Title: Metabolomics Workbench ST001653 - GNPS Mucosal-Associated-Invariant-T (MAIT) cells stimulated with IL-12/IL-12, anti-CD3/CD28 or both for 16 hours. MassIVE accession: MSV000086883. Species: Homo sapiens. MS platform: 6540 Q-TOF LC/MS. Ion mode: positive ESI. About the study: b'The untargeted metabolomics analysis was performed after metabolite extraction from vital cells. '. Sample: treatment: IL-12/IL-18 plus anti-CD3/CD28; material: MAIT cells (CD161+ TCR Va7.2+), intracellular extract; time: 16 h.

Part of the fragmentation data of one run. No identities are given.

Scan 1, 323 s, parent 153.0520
122.9763 = 106, 122.9647 = 244, 113.9599 = 349, 110.0724 = 539, 104.9573 = 999, 84.0517 = 58, 84.0425 = 95, 83.0590 = 428, 72.9557 = 47, 72.9357 = 239, 70.9790 = 824, 67.9448 = 679, 60.9846 = 546

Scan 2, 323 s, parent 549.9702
533.5631 = 174, 532.4467 = 122, 532.0132 = 46, 531.9565 = 480, 531.2752 = 226, 514.5845 = 75, 508.2309 = 528, 491.2754 = 51, 482.7980 = 181, 479.5612 = 220, 451.0331 = 142, 445.7791 = 98, 443.2440 = 125, 442.0385 = 146, 430.1941 = 449, 378.8917 = 113, 356.8200 = 51, 356.7937 = 85, 356.7434 = 581, 138.1087 = 198, 137.0668 = 999, 136.8253 = 176, 136.0616 = 203

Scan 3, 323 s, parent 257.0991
257.0973 = 316, 225.8596 = 42, 211.1838 = 114, 199.9279 = 265, 198.9703 = 52, 198.9281 = 678, 194.9603 = 191, 180.9438 = 83, 180.9171 = 486, 178.8688 = 195, 174.9512 = 41, 174.9308 = 97, 174.8962 = 838, 172.8591 = 71, 171.8747 = 203, 155.9039 = 999, 141.9937 = 118, 130.1391 = 46

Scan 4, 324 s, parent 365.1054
365.1030 = 999, 356.8017 = 158, 345.1082 = 41, 330.0432 = 78, 325.1438 = 34, 323.0666 = 45, 290.8390 = 198, 288.8146 = 445, 284.1364 = 166, 246.8423 = 24, 236.2558 = 118, 198.9373 = 318, 197.8466 = 145, 136.0669 = 455, 129.1041 = 37, 84.0785 = 244

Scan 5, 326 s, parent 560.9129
551.9313 = 106, 525.9302 = 115, 525.7894 = 52, 518.0572 = 68, 516.5199 = 208, 502.8001 = 204, 486.2059 = 120, 486.1338 = 999, 447.1761 = 234, 432.9120 = 432, 428.8612 = 73, 407.8509 = 275, 358.7680 = 338, 351.9669 = 136, 311.1964 = 101, 146.0556 = 213, 136.0592 = 637

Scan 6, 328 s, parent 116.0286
92.0569 = 289, 90.9002 = 95, 88.9830 = 228, 86.0163 = 303, 79.0911 = 44, 79.0531 = 567, 75.0013 = 999, 73.0007 = 80, 72.9853 = 466, 61.0719 = 64

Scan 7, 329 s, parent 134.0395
119.0354 = 119, 118.9179 = 189, 104.0066 = 130, 102.0317 = 100, 102.0116 = 513, 94.8984 = 596, 92.9817 = 41, 92.9483 = 574, 92.8986 = 374, 87.0226 = 412, 75.0025 = 710, 64.9278 = 312, 62.9534 = 79, 60.9867 = 999

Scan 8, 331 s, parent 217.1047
217.1059 = 659, 198.9310 = 137, 180.9167 = 270, 166.8826 = 100, 154.0897 = 245, 136.9210 = 879, 127.8634 = 457, 114.0590 = 139, 113.9053 = 635, 112.1089 = 535, 112.0681 = 66, 112.0466 = 539, 111.0732 = 89, 111.0436 = 999, 90.0533 = 545, 84.9572 = 227, 72.9371 = 566

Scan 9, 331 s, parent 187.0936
148.9102 = 260, 137.9405 = 46, 119.0518 = 460, 100.9544 = 721, 97.1106 = 80, 97.0667 = 999, 79.9423 = 654, 67.9358 = 559, 61.0412 = 142, 60.9381 = 316

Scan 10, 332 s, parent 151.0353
116.9096 = 334, 104.9580 = 413, 69.9819 = 246, 69.0174 = 43, 68.9817 = 999, 68.9314 = 238, 66.0180 = 84

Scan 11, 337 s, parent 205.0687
164.9399 = 234, 160.9048 = 543, 120.9852 = 88, 120.9516 = 999, 92.9048 = 298, 84.9571 = 95, 84.0432 = 965, 71.0146 = 90

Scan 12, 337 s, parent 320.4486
273.1379 = 81, 266.9585 = 203, 260.8660 = 215, 249.8284 = 219, 238.8190 = 944, 236.8509 = 325, 232.8302 = 295, 218.8768 = 97, 207.1228 = 654, 178.1136 = 70, 178.0721 = 723, 168.8465 = 183, 137.0648 = 306, 136.1761 = 62, 136.0601 = 131, 135.0527 = 520, 130.0482 = 279, 99.9669 = 145, 98.9831 = 999, 91.0020 = 41, 90.9739 = 713, 76.0379 = 593

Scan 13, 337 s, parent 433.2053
404.4663 = 50, 404.3780 = 999, 386.8265 = 606, 375.8359 = 173, 363.8865 = 44, 363.8078 = 559, 331.2945 = 295, 284.2616 = 315, 186.1000 = 45, 186.0544 = 634, 136.0626 = 720, 119.1336 = 196, 105.0263 = 71, 74.9603 = 54, 74.9311 = 812

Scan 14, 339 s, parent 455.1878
455.1859 = 999, 441.4563 = 84, 438.7377 = 288, 419.7920 = 24, 419.7306 = 408, 416.8828 = 82, 413.7195 = 24, 377.7675 = 137, 376.2947 = 143, 366.7978 = 109, 346.7711 = 38, 329.3987 = 160, 327.8344 = 33, 261.9619 = 24, 261.8881 = 414, 250.2208 = 73, 177.0620 = 242, 101.9754 = 74, 69.0505 = 104, 69.0344 = 485

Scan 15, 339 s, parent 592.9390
575.8522 = 174, 560.9065 = 68, 558.7552 = 58, 534.7290 = 83, 523.7565 = 114, 511.9047 = 146, 511.2807 = 83, 500.5499 = 247, 481.0333 = 58, 480.9374 = 877, 475.9569 = 171, 475.8895 = 232, 475.1385 = 140, 460.8754 = 208, 456.2542 = 210, 444.2608 = 108, 443.4029 = 149, 442.8441 = 49, 442.4801 = 48, 425.7938 = 73, 425.7025 = 999, 408.2327 = 65, 395.9167 = 608, 307.7364 = 154, 231.1186 = 63, 231.0720 = 713, 203.1196 = 54, 203.0787 = 650, 185.1621 = 140, 182.1025 = 125, 174.9719 = 87, 170.1540 = 90, 136.1218 = 118, 136.0610 = 725, 112.9538 = 178, 107.1296 = 202

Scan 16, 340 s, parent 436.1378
393.0592 = 148, 352.2958 = 579, 342.2656 = 948, 334.3819 = 57, 334.3154 = 999, 290.8653 = 618, 289.0851 = 703, 269.8246 = 964, 254.9773 = 822, 242.8900 = 207, 214.9515 = 197, 162.0205 = 872

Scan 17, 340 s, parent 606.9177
592.5604 = 64, 592.4169 = 103, 572.6099 = 789, 570.1984 = 270, 563.7085 = 63, 560.9146 = 221, 549.1998 = 45, 549.1176 = 559, 534.1716 = 61, 534.1281 = 218, 531.7311 = 137, 490.8416 = 53, 490.7649 = 762, 485.7164 = 371, 468.8564 = 43, 463.8764 = 475, 458.7245 = 180, 456.9997 = 79, 428.8769 = 180, 425.8602 = 286, 408.8477 = 151, 393.7849 = 104, 377.0715 = 214, 375.0829 = 296, 315.2673 = 81, 313.2909 = 169, 274.2371 = 42, 271.1527 = 78, 247.8073 = 250, 182.7980 = 137, 154.0844 = 290, 97.0682 = 74, 97.0273 = 999

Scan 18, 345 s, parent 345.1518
345.1469 = 464, 340.7291 = 42, 299.2874 = 50, 299.2589 = 73, 299.1907 = 999, 282.8848 = 118, 264.8705 = 332, 251.8596 = 90, 238.9643 = 391, 226.8293 = 604, 205.9053 = 320, 185.2285 = 64, 185.1633 = 477, 175.1514 = 78, 175.0876 = 934, 153.0184 = 185, 136.0601 = 817, 121.9891 = 91, 112.0521 = 56, 112.0324 = 314, 82.9966 = 82, 76.0374 = 734

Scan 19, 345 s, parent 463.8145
430.8594 = 63, 410.8022 = 116, 408.8724 = 100, 404.2621 = 599, 382.8219 = 49, 382.7949 = 175, 374.7710 = 158, 353.8251 = 355, 335.7957 = 130, 335.1168 = 63, 335.0932 = 199, 328.2832 = 647, 315.8062 = 336, 179.1056 = 45, 179.0854 = 85, 179.0474 = 999, 174.0435 = 73, 139.0752 = 332, 123.9824 = 92, 99.0185 = 112

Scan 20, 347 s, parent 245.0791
223.9916 = 59, 223.9208 = 522, 204.8964 = 157, 199.8839 = 400, 185.9207 = 75, 185.8682 = 625, 174.2255 = 97, 172.8860 = 85, 172.8591 = 399, 160.0017 = 43, 159.9748 = 382, 157.0047 = 290, 135.9677 = 267, 130.9129 = 51, 130.8803 = 342, 128.8730 = 98, 74.9314 = 999

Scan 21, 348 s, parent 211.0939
211.0944 = 263, 181.1104 = 301, 122.9674 = 528, 108.0668 = 49, 99.0214 = 46, 98.9754 = 443, 97.0026 = 42, 96.9597 = 707, 95.1115 = 58, 95.0920 = 83, 95.0606 = 999, 61.9883 = 59

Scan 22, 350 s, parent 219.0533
205.9324 = 143, 173.0437 = 41, 171.0326 = 518, 160.9082 = 227, 139.0637 = 87, 136.9320 = 89, 135.8687 = 428, 131.9125 = 180, 118.1405 = 40, 115.0037 = 116, 112.9893 = 999, 110.9699 = 111, 96.9974 = 208, 91.0197 = 63, 90.9950 = 505, 90.9766 = 277, 84.9580 = 614, 81.1121 = 65, 70.9786 = 65

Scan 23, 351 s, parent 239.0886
221.0020 = 192, 197.9303 = 55, 197.8669 = 860, 194.8399 = 230, 181.9704 = 999, 172.8895 = 75, 172.8619 = 315, 166.9387 = 429, 164.8733 = 70, 164.8289 = 674, 152.8777 = 991, 140.9127 = 595, 128.8723 = 473, 96.0829 = 119, 82.1128 = 213

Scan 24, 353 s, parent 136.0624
136.0598 = 677, 119.0371 = 80, 118.9744 = 77, 118.9190 = 374, 82.0300 = 86, 82.0164 = 89, 81.9824 = 114, 81.9486 = 114, 81.9363 = 402, 79.0939 = 53, 79.0526 = 999

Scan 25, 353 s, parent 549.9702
512.7303 = 307, 478.7844 = 53, 451.9955 = 141, 443.4080 = 120, 419.8588 = 154, 398.9018 = 60, 398.8228 = 188, 378.8928 = 102, 305.1541 = 47, 136.0614 = 999

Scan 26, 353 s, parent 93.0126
77.0775 = 54, 77.0664 = 116, 77.0374 = 999, 71.4832 = 79

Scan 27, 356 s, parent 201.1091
151.8748 = 329, 144.9388 = 138, 129.1714 = 52, 129.1369 = 655, 121.9500 = 494, 120.9504 = 347, 115.9782 = 999, 102.0898 = 470, 94.1327 = 45, 93.9714 = 207, 85.0645 = 422, 84.9578 = 70, 62.0869 = 67, 62.0584 = 657

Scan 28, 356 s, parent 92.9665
80.9788 = 465, 77.0374 = 483, 65.9643 = 133, 60.9859 = 999

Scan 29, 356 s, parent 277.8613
270.7062 = 252, 252.8747 = 222, 249.8849 = 134, 230.9556 = 404, 221.9243 = 332, 221.2252 = 102, 218.8719 = 102, 209.8310 = 117, 192.8425 = 859, 189.1100 = 112, 180.1313 = 117, 180.0957 = 999, 179.9353 = 64, 176.0564 = 611, 136.0584 = 360, 131.9940 = 94, 85.0830 = 79, 84.0792 = 473

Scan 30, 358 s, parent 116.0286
75.0266 = 74, 75.0006 = 326, 72.9866 = 248, 72.9365 = 177, 71.9269 = 243, 70.0649 = 999, 62.9997 = 61, 62.9828 = 346

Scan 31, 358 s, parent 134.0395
97.9682 = 333, 94.8731 = 58, 93.0142 = 80, 92.9008 = 999, 87.9805 = 109, 75.0023 = 150

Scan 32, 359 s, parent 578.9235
562.9193 = 184, 543.9964 = 100, 523.2069 = 173, 497.6739 = 444, 481.9567 = 482, 481.9136 = 430, 479.1225 = 203, 478.8377 = 107, 446.9776 = 48, 446.9538 = 84, 446.9153 = 124, 446.8707 = 999, 436.0925 = 79, 164.0572 = 105, 136.0608 = 880, 112.0479 = 562

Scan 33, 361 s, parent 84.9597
84.9605 = 999, 81.9382 = 191, 72.9353 = 785

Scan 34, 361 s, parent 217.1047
217.1061 = 809, 211.8831 = 60, 199.0060 = 49, 198.9281 = 999, 180.9188 = 141, 155.0687 = 481, 134.8515 = 302, 132.9729 = 543, 99.0059 = 297, 86.0944 = 576, 84.0109 = 437, 72.9360 = 267

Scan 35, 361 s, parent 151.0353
135.0290 = 177, 122.9690 = 121, 121.0078 = 51, 84.0477 = 83, 84.0110 = 67, 70.9784 = 67, 68.9814 = 999, 67.0208 = 333, 66.0178 = 479, 65.9385 = 441

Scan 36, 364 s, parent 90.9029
77.0389 = 999, 64.7941 = 67, 60.9943 = 361, 60.9877 = 481

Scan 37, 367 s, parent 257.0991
207.8983 = 831, 199.1014 = 43, 198.9298 = 756, 196.1668 = 227, 192.9173 = 176, 183.0474 = 97, 178.1266 = 54, 178.0746 = 999, 176.9623 = 218, 154.0201 = 43, 153.9910 = 63, 153.9568 = 760, 141.0705 = 116, 129.1038 = 307, 84.9603 = 201

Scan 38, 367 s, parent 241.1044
210.9277 = 40, 206.9241 = 245, 206.8913 = 183, 200.9105 = 206, 172.8993 = 82, 172.8628 = 999, 168.0618 = 228, 142.9502 = 365, 121.0384 = 82, 113.9633 = 207, 64.9764 = 349

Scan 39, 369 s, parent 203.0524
155.8963 = 343, 136.9288 = 287, 136.0617 = 180, 128.9066 = 132, 128.8736 = 999, 115.8820 = 484, 103.0949 = 174, 86.1112 = 109, 62.0584 = 916

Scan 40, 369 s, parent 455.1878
455.1863 = 999, 391.0282 = 49, 390.9863 = 67, 390.9481 = 462, 381.2629 = 36, 379.1156 = 39, 369.2426 = 126, 367.4250 = 40, 360.8925 = 101, 360.8126 = 76, 340.9456 = 38, 340.8759 = 539, 209.0909 = 100, 191.0257 = 77
